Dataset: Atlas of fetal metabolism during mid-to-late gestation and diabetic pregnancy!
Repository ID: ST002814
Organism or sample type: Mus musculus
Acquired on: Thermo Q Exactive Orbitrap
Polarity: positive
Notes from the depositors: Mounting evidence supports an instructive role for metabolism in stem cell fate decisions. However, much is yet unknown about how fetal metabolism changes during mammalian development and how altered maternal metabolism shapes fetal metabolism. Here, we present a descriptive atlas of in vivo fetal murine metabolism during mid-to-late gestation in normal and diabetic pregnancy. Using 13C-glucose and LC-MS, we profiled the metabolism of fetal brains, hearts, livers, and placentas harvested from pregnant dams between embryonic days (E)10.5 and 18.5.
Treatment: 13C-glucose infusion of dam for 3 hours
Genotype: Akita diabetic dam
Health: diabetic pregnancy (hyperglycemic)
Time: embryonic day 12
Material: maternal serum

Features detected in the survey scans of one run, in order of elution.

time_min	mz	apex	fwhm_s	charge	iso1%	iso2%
7.43	110.0270	8.6e4	21	-	-	-
7.43	130.0391	8.1e4	21	-	-	-
7.43	75.0312	6.2e4	18	-	-	-
7.43	378.0447	5.0e4	18	-	-	-
7.49	130.0341	3.6e5	24	-	-	-
7.49	130.0096	3.3e5	24	-	-	-
7.49	523.0455	3.2e5	31	1	13	20
7.49	130.0893	3.1e5	18	-	-	-
7.49	150.0797	2.7e5	24	-	-	-
7.49	294.1475	2.6e5	15	-	-	-
7.49	398.0312	2.5e5	31	-	-	-
7.49	171.0757	2.3e5	30	-	-	-
7.49	681.8115	1.5e5	27	-	-	-
7.49	150.0657	1.3e5	24	-	-	-
7.49	151.0867	1.1e5	30	-	-	-
7.49	150.1342	1.0e5	21	-	-	-
7.49	151.0826	9.3e4	15	-	-	-
7.49	131.0366	8.0e4	15	-	-	-
7.49	133.0434	7.0e4	15	-	-	-
7.49	516.1893	6.6e4	15	-	-	-
7.49	283.2811	5.7e4	24	-	-	-
7.54	147.0856	3.3e5	27	-	-	-
7.54	130.0882	2.7e5	24	-	-	-
7.54	295.1508	1.6e5	15	-	-	-
7.54	367.1329	1.5e5	18	-	-	-
7.54	258.0742	1.3e5	12	-	-	-
7.54	131.0466	1.1e5	21	-	-	-
7.54	515.1867	1.1e5	21	-	-	-
7.54	268.1013	1.0e5	18	-	-	-
7.54	762.2416	9.9e4	24	-	-	-
7.54	521.2066	9.7e4	18	-	-	-
7.54	681.9488	8.1e4	58	-	-	-
7.54	517.1930	7.6e4	18	-	-	-
7.54	87.0555	6.5e4	15	-	-	-
7.59	130.0667	2.4e5	15	-	-	-
7.59	358.1623	2.1e5	24	-	-	-
7.59	155.0418	1.9e5	12	-	-	-
7.59	146.0918	1.5e5	18	-	-	-
7.59	234.0761	8.9e4	12	-	-	-
7.59	116.0341	7.1e4	15	-	-	-
7.59	302.0693	6.7e4	67	-	-	-
7.59	172.0791	5.4e4	21	-	-	-
7.59	518.1967	5.3e4	12	-	-	-
7.64	177.0864	3.0e5	18	-	-	-
7.64	219.0968	2.7e5	18	-	-	-
7.64	189.0863	2.0e5	24	-	-	-
7.64	161.1275	1.4e5	18	-	-	-
7.64	345.0586	8.1e4	12	-	-	-
7.69	292.1129	3.5e5	12	-	-	-
7.69	308.0899	2.8e5	45	-	-	-
7.69	786.0936	2.2e5	12	-	-	-
7.74	393.5501	2.9e5	15	-	-	-
7.74	547.1169	1.5e5	15	-	-	-
7.74	265.0225	1.4e5	15	-	-	-
7.74	463.0961	8.1e4	15	-	-	-
7.79	420.0905	2.8e5	18	-	-	-
7.79	190.0702	2.6e5	21	-	-	-
7.79	991.1158	2.6e5	15	-	-	-
7.79	424.0850	2.2e5	15	-	-	-
7.79	257.0599	1.3e5	15	-	-	-
7.79	291.0838	1.3e5	24	-	-	-
7.79	618.1093	1.2e5	15	-	-	-
7.79	166.0253	1.2e5	15	-	-	-
7.79	125.9849	1.1e5	30	-	-	-
7.79	257.5615	1.0e5	15	-	-	-
7.79	464.0806	9.6e4	18	-	-	-
7.79	515.0994	9.2e4	11	-	-	-
7.79	394.0520	6.0e4	12	-	-	-
7.83	498.0572	3.5e5	18	-	-	-
7.83	623.1324	3.2e5	18	1	29	-
7.83	259.0665	3.0e5	15	-	-	-
7.83	339.0339	2.5e5	18	-	-	-
7.83	287.0536	2.4e5	18	-	-	-
7.83	82.7600	2.4e5	21	-	-	-
7.83	376.0628	2.2e5	21	-	-	-
7.83	175.0308	2.0e5	15	-	-	-
7.83	393.0437	1.8e5	12	-	-	-
7.83	406.0752	1.7e5	18	-	-	-
7.83	750.0403	1.5e5	18	-	-	-
7.83	293.9674	1.4e5	21	-	-	-
7.83	709.6236	1.4e5	12	-	-	-
7.83	73.5643	1.3e5	12	-	-	-
7.83	328.0802	1.3e5	18	-	-	-
7.83	247.0915	1.3e5	27	-	-	-
7.83	139.0174	1.2e5	21	-	-	-
7.83	601.9529	9.4e4	21	-	-	-
7.83	507.0515	7.4e4	11	-	-	-
7.83	970.4711	6.0e4	33	-	-	-
7.83	146.0432	5.3e4	27	-	-	-
7.83	310.0699	5.2e4	15	-	-	-
7.88	818.1093	3.2e5	12	2	69	-
7.88	331.0167	2.7e5	21	-	-	-
7.88	331.0052	1.5e5	21	-	-	-
7.88	449.9612	1.5e5	18	-	-	-
7.88	371.0738	1.1e5	43	-	-	-
7.88	271.5690	1.1e5	27	-	-	-
7.88	132.0609	1.0e5	28	-	-	-
7.88	330.9651	9.1e4	30	-	-	-
7.88	391.1007	7.5e4	30	-	-	-
7.88	501.1493	7.2e4	21	-	-	-
7.88	88.0382	6.4e4	27	-	-	-
7.88	136.0212	5.6e4	121	-	-	-
7.93	71.6775	2.9e5	18	-	-	-
7.93	293.0647	2.6e5	21	-	-	-
7.93	959.1606	2.4e5	18	1	72	51
7.93	323.0547	2.1e5	18	-	-	-
7.93	645.6032	2.0e5	18	-	-	-
7.93	811.1203	1.7e5	12	-	-	-
7.93	495.1289	1.6e5	21	-	-	-
7.93	440.0805	1.5e5	18	-	-	-
7.93	607.1556	1.5e5	18	-	-	-
7.93	175.1071	1.4e5	24	-	-	-
7.93	420.1079	1.4e5	15	-	-	-
7.93	649.0951	1.3e5	15	-	-	-
7.93	78.7658	1.0e5	18	-	-	-
7.93	802.1314	7.9e4	16	-	-	-
7.98	315.2146	3.2e5	13	-	-	-
7.98	315.1223	2.4e5	27	-	-	-
7.98	314.9223	2.4e5	16	-	-	-
7.98	315.0856	2.4e5	25	-	-	-
7.98	337.0479	1.8e5	56	-	-	-
7.98	168.0431	1.5e5	25	-	-	-
7.98	293.1376	1.5e5	33	-	-	-
7.98	314.9122	1.4e5	13	-	-	-
7.98	76.0397	1.0e5	43	-	-	-
7.98	164.0912	9.5e4	42	-	-	-
7.98	374.1027	8.6e4	21	-	-	-
7.98	222.0785	8.5e4	16	-	-	-
7.98	147.0291	8.2e4	37	-	-	-
8.04	637.1134	9.4e4	19	2	88	-
8.04	113.0709	6.9e4	22	-	-	-
8.04	176.1259	6.9e4	19	-	-	-
8.04	943.1819	5.3e4	16	-	-	-
8.04	676.0441	4.0e4	12	-	-	-
8.09	118.0610	3.4e5	22	-	-	-
8.09	179.1125	1.5e5	22	-	-	-
8.09	363.0343	1.2e5	22	-	-	-
8.09	256.1643	1.0e5	106	-	-	-
8.09	177.0994	1.0e5	25	-	-	-
8.14	334.0811	2.0e5	54	-	-	-
8.14	164.0734	1.9e5	28	-	-	-
8.14	400.2426	7.9e4	115	-	-	-
8.14	212.1032	6.8e4	79	-	-	-
8.14	230.1394	6.7e4	85	-	-	-
8.14	176.0421	6.3e4	21	-	-	-
8.14	283.2812	4.6e4	85	-	-	-
8.19	176.0548	2.0e5	28	-	-	-
8.19	356.0079	1.8e5	18	-	-	-
8.19	685.0468	4.9e4	19	-	-	-
8.19	163.0595	4.0e4	18	-	-	-
8.19	671.0658	3.0e4	12	-	-	-
8.24	360.1485	1.4e5	37	1	21	-
8.24	504.1839	9.1e4	55	-	-	-
8.24	351.1073	8.0e4	85	-	-	-
8.24	212.0104	7.9e4	28	-	-	-
8.24	88.1123	6.1e4	22	-	-	-
8.24	147.0820	4.8e4	25	-	-	-
8.24	366.1686	4.6e4	19	-	-	-
8.24	158.1171	4.4e4	79	-	-	-
8.24	219.1737	4.1e4	76	-	-	-
8.24	74.0604	3.8e4	47	-	-	-
8.24	618.1797	2.7e4	25	-	-	-
8.29	173.0204	2.9e5	19	-	-	-
8.29	212.0618	1.1e5	95	-	-	-
8.29	279.1279	5.1e4	15	-	-	-
8.29	247.1280	4.0e4	22	-	-	-
8.29	560.0762	3.8e4	15	-	-	-
8.34	215.0655	3.3e5	22	-	-	-
8.34	351.0107	3.0e5	18	1	12	14
8.34	192.0319	2.3e5	22	-	-	-
8.34	212.0838	8.8e4	100	-	-	-
8.34	236.0887	7.1e4	22	-	-	-
8.34	212.0859	6.6e4	38	-	-	-
8.34	664.0746	6.5e4	15	-	-	-
8.34	195.0420	5.3e4	18	-	-	-
8.34	679.0518	5.1e4	15	-	-	-
8.34	205.0812	4.9e4	18	-	-	-
8.34	119.0895	4.5e4	88	-	-	-
8.34	503.0560	3.9e4	15	-	-	-
8.34	171.0758	3.9e4	28	-	-	-
8.34	102.0553	3.7e4	35	-	-	-
8.34	237.1953	3.0e4	38	-	-	-
8.34	160.0963	2.5e4	35	-	-	-
8.39	428.0349	3.4e5	22	1	11	-
8.39	212.1049	8.7e4	76	-	-	-
8.39	235.1039	7.0e4	18	-	-	-
8.39	523.0695	5.8e4	28	-	-	-
8.39	212.0807	3.3e4	35	-	-	-
8.39	305.1440	3.0e4	12	-	-	-
8.39	179.0631	2.4e4	22	-	-	-
8.45	212.0425	2.6e5	19	-	-	-
8.45	231.0968	4.3e4	16	-	-	-
8.45	235.1016	3.4e4	18	-	-	-
8.45	326.1254	3.3e4	12	-	-	-
8.45	206.0659	3.3e4	32	-	-	-
8.45	168.0286	3.2e4	15	-	-	-
8.50	176.0661	2.4e5	22	1	14	-
8.50	126.1024	2.1e5	25	-	-	-
8.50	215.0935	4.4e4	44	-	-	-
8.50	541.0802	3.3e4	22	-	-	-
8.50	472.0078	2.9e4	31	-	-	-
8.50	146.0266	2.5e4	22	-	-	-
8.50	177.0863	2.4e4	16	-	-	-
8.55	315.1393	7.7e4	38	-	-	-
8.55	323.1798	5.5e4	19	-	-	-
8.55	122.0810	5.5e4	79	-	-	-
8.55	203.0520	5.3e4	47	-	-	-
8.55	240.1416	4.6e4	76	-	-	-
8.55	175.0820	3.4e4	19	-	-	-
8.60	212.0585	1.0e5	54	-	-	-
8.60	315.0971	8.4e4	50	-	-	-
8.60	371.1854	7.1e4	35	-	-	-
8.60	315.2294	6.4e4	29	-	-	-
8.60	315.0926	4.2e4	34	-	-	-
8.60	212.1081	3.4e4	41	-	-	-
8.60	105.0740	3.2e4	35	-	-	-
8.60	651.1062	2.6e4	13	-	-	-
8.60	158.0807	2.5e4	28	-	-	-
8.60	327.0067	2.2e4	28	-	-	-
8.66	248.0868	2.4e5	16	-	-	-
8.66	263.0863	2.3e5	32	-	-	-
8.66	234.0763	1.5e5	29	-	-	-
8.66	253.0421	8.2e4	13	-	-	-
8.66	334.1229	8.1e4	13	-	-	-
8.66	377.1441	7.5e4	22	-	-	-
8.66	667.0838	5.0e4	44	-	-	-
8.66	250.0499	3.6e4	22	-	-	-
8.66	310.1678	3.6e4	13	-	-	-
8.66	157.0796	2.9e4	35	-	-	-
8.66	332.0558	2.4e4	28	-	-	-
8.71	400.1433	2.0e5	16	-	-	-
8.71	212.1286	1.2e5	73	-	-	-
8.71	262.1024	5.3e4	13	-	-	-
8.71	315.1842	5.3e4	13	-	-	-
8.71	338.0497	3.8e4	37	-	-	-
8.71	683.0597	2.8e4	22	-	-	-
8.71	78.7688	2.1e4	28	-	-	-
8.76	142.0260	3.3e5	23	-	-	-
8.76	276.1546	1.4e5	16	-	-	-
8.76	188.1276	2.6e4	32	-	-	-
8.82	451.0018	6.5e4	19	-	-	-
8.82	743.0790	6.3e4	29	-	-	-
8.88	223.0738	1.3e5	19	-	-	-
8.88	293.0301	9.8e4	26	-	-	-
8.88	513.0181	4.5e4	32	-	-	-
8.88	727.1003	3.8e4	16	-	-	-
8.88	90.0916	3.3e4	42	-	-	-
8.88	154.0438	2.5e4	57	-	-	-
8.92	293.1287	1.4e5	29	-	-	-
8.92	293.0604	1.3e5	29	-	-	-
8.92	102.0541	1.2e5	41	-	-	-
8.92	624.9730	1.0e5	23	-	-	-
8.92	512.0210	9.3e4	35	-	-	-
8.92	666.9287	4.9e4	19	-	-	-
8.92	744.9314	4.4e4	23	-	-	-
8.92	172.1519	3.6e4	76	-	-	-
8.98	414.8825	1.3e5	19	-	-	-
8.98	433.8853	1.1e5	19	-	-	-
8.98	416.8589	9.8e4	16	-	-	-
8.98	176.9609	8.2e4	35	-	-	-
8.98	608.9954	7.8e4	29	-	-	-
8.98	336.8921	7.7e4	25	-	-	-
8.98	438.8405	7.2e4	19	-	-	-
8.98	756.3882	6.0e4	29	-	-	-
8.98	528.8365	4.8e4	13	-	-	-
8.98	125.0707	3.5e4	79	-	-	-
9.04	74.0969	1.7e5	28	-	-	-
9.04	353.9190	8.2e4	25	-	-	-
9.04	736.5900	3.6e4	29	-	-	-
9.09	511.0192	3.2e5	35	-	-	-
9.09	146.0443	2.2e5	22	-	-	-
9.09	256.9270	8.1e4	31	-	-	-
9.09	799.5817	7.2e4	25	-	-	-
9.09	822.9789	6.7e4	22	-	-	-
9.09	365.1539	6.1e4	16	-	-	-
9.09	159.1123	4.5e4	82	-	-	-
9.09	650.9502	3.4e4	31	-	-	-
9.14	214.0315	2.5e5	22	-	-	-
9.14	823.0717	6.9e4	26	-	-	-
9.14	529.9826	6.3e4	16	-	-	-
9.14	278.9091	6.0e4	32	-	-	-
9.14	358.8748	5.9e4	28	-	-	-
9.14	728.9551	4.8e4	25	-	-	-
9.14	605.9773	4.2e4	13	-	-	-
9.14	131.1176	4.0e4	19	-	-	-
9.19	525.0275	4.4e4	16	-	-	-
9.19	530.0343	3.5e4	29	-	-	-
9.25	198.9428	3.4e4	13	-	-	-
9.30	309.1645	2.5e5	19	1	30	-
9.30	343.1902	1.6e5	16	-	-	-
9.30	315.1842	1.1e5	12	-	-	-
9.30	142.9476	5.9e4	31	-	-	-
9.30	240.9243	4.6e4	32	-	-	-
9.30	301.1688	4.3e4	12	-	-	-
9.30	149.1168	3.7e4	79	-	-	-
9.35	435.0241	7.2e4	22	-	-	-
9.35	340.1807	6.1e4	12	-	-	-
9.35	296.1519	3.4e4	12	-	-	-
9.40	104.0789	8.0e4	16	-	-	-
9.40	104.0954	5.7e4	16	-	-	-
9.46	105.1104	2.7e5	22	-	-	-
9.46	607.1528	2.1e5	22	-	-	-
9.46	317.0829	1.8e5	13	-	-	-
9.46	88.0368	1.0e5	31	-	-	-
9.51	354.0390	2.1e5	28	-	-	-
9.51	629.1026	1.7e5	18	-	-	-
9.56	212.0856	1.8e5	28	-	-	-
9.56	132.0586	1.2e5	32	-	-	-
9.61	146.0432	2.6e5	15	-	-	-
9.61	114.0544	2.0e5	12	-	-	-
9.61	315.0596	2.0e5	28	-	-	-
9.61	294.0324	2.0e5	25	-	-	-
9.61	292.6789	1.9e5	22	-	-	-
9.61	86.0593	1.9e5	12	-	-	-
9.61	247.0856	1.0e5	15	-	-	-
9.61	101.0463	1.0e5	18	-	-	-
9.61	70.0644	9.8e4	28	-	-	-
9.66	73.5243	2.1e5	28	-	-	-
9.66	877.2739	2.0e5	51	-	-	-
9.71	429.9788	2.2e5	28	-	-	-
9.71	346.0085	1.9e5	41	-	-	-
9.71	114.0549	1.6e5	22	-	-	-
9.71	332.0468	1.4e5	38	-	-	-
9.76	350.0144	1.5e5	44	-	-	-
9.76	212.0597	8.0e4	51	-	-	-
9.82	371.0739	1.4e5	80	-	-	-
9.82	616.1739	1.1e5	83	-	-	-
9.82	279.1575	1.1e5	84	-	-	-
9.82	152.0468	7.7e4	61	-	-	-
9.82	86.0580	7.5e4	10	-	-	-
9.98	294.1168	3.4e5	26	-	-	-
10.04	293.0227	3.6e5	26	-	-	-
10.04	156.0763	6.4e4	160	-	-	-
10.04	212.0631	6.2e4	32	-	-	-
10.09	212.0142	6.0e4	13	-	-	-
10.09	292.8777	4.6e4	26	-	-	-
10.09	354.0390	4.5e4	13	-	-	-
10.09	130.0496	3.6e4	19	-	-	-
10.09	275.0874	2.8e4	45	-	-	-
10.14	315.2264	9.3e4	29	-	-	-
10.14	147.0759	5.1e4	55	-	-	-
10.14	163.0530	3.8e4	58	-	-	-
10.14	188.1275	3.1e4	81	-	-	-
10.14	195.0875	3.0e4	39	-	-	-
10.14	125.0707	2.5e4	32	-	-	-
10.14	169.1218	2.5e4	61	-	-	-
10.19	367.1333	8.7e4	16	-	-	-
10.19	212.1279	8.5e4	48	-	-	-
10.19	122.0269	5.8e4	129	-	-	-
10.19	878.2751	4.6e4	26	-	-	-
10.19	617.1770	3.9e4	64	-	-	-
10.19	164.0913	2.4e4	48	-	-	-
10.25	293.0069	8.1e4	23	-	-	-
10.25	217.0813	6.8e4	77	-	-	-
10.25	899.2539	5.7e4	54	-	-	-
10.25	112.0869	3.9e4	45	-	-	-
10.25	74.0605	2.8e4	71	-	-	-
10.30	212.0121	8.4e4	35	-	-	-
10.30	256.1643	7.6e4	375	-	-	-
10.30	327.0060	2.8e4	29	-	-	-
10.30	388.0454	2.5e4	23	-	-	-
10.36	309.0908	1.1e5	16	-	-	-
10.36	371.0189	7.2e4	26	-	-	-
10.36	212.1775	5.6e4	13	-	-	-
10.36	124.0867	4.7e4	77	-	-	-
10.36	721.0997	4.3e4	19	-	-	-
10.36	230.1393	3.7e4	67	-	-	-
10.36	86.0601	3.2e4	26	-	-	-
10.36	523.0835	2.3e4	13	-	-	-
10.41	293.0509	1.7e5	16	-	-	-
10.41	293.0166	7.1e4	32	-	-	-
10.41	444.0297	4.6e4	16	-	-	-
10.41	212.1052	4.2e4	29	-	-	-
10.41	283.2810	3.9e4	64	-	-	-
10.41	629.1021	2.8e4	39	-	-	-
10.46	293.0232	1.3e5	29	-	-	-
10.46	315.2217	5.8e4	26	-	-	-
10.46	192.0496	3.3e4	13	-	-	-
10.46	192.1590	2.4e4	79	-	-	-
10.46	186.1483	2.3e4	45	-	-	-
10.52	727.1166	6.1e4	26	-	-	-
10.52	526.1659	5.4e4	51	-	-	-
10.52	171.1082	1.8e4	29	-	-	-
10.57	315.1558	4.2e4	38	-	-	-
10.57	435.0273	3.0e4	13	-	-	-
10.57	427.0933	2.8e4	19	-	-	-
10.57	309.1649	2.3e4	45	-	-	-
10.57	141.0906	1.6e4	343	-	-	-
10.63	314.9315	9.7e4	48	-	-	-
10.63	283.9919	3.9e4	42	-	-	-
10.63	329.0037	2.9e4	45	-	-	-
10.63	151.0960	2.0e4	346	-	-	-
10.63	171.1373	1.5e4	51	-	-	-
10.68	193.0338	1.2e5	16	1	22	-
10.68	266.9651	8.7e4	38	-	-	-
10.68	147.0283	6.8e4	16	-	-	-
10.68	213.0703	4.7e4	16	-	-	-
10.68	609.1441	3.8e4	51	-	-	-
10.68	175.0232	3.6e4	16	-	-	-
10.68	224.1849	2.9e4	378	-	-	-
